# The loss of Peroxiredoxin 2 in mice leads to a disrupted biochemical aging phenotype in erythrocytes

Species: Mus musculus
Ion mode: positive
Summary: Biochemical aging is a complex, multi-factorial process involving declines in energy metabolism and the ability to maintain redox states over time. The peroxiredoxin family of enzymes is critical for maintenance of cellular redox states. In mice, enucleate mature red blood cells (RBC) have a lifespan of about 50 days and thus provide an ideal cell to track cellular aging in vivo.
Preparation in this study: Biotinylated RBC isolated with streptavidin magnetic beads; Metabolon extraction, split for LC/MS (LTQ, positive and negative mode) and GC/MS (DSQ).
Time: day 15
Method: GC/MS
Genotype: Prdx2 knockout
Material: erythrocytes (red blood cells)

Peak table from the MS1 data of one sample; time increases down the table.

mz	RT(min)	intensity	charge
131.7	17.92	7.0e4	-
189.2	17.92	5.8e4	-
205.2	17.92	1.3e5	-
131.1	17.92	7.4e4	-
355.6	17.92	6.0e4	-
327.5	17.92	5.8e4	-
189.9	17.92	5.8e4	-
251.1	17.93	9.4e4	-
279.9	17.93	7.8e4	-
343.2	17.94	1.2e5	-
430.1	17.94	6.2e4	-
323.8	17.94	5.7e4	-
133.3	17.94	1.4e5	-
135.1	17.94	9.5e4	-
269.1	17.95	5.8e4	-
115.1	17.95	5.9e4	-
280.5	17.96	1.1e5	-
95.4	17.96	7.5e4	-
279.3	17.96	6.8e4	-
78.1	17.96	6.7e4	-
338.9	17.97	6.1e4	-
76.8	17.97	8.2e4	-
176.2	17.97	5.9e4	-
222.2	17.97	5.9e4	-
72.4	17.98	1.9e5	-
324.9	17.98	1.4e5	-
219.2	17.98	6.5e4	-
266.1	17.98	1.0e5	-
72.0	17.98	9.0e4	-
340.6	17.99	2.2e5	-
177.0	17.99	8.9e4	-
415.2	17.99	7.8e4	-
339.8	17.99	7.4e4	-
204.0	17.99	5.6e4	-
356.0	18.00	7.8e4	-
430.2	18.00	7.0e4	-
57.1	18.00	6.6e4	-
268.3	18.00	8.5e4	-
97.2	18.01	7.8e4	-
131.0	18.01	6.1e4	-
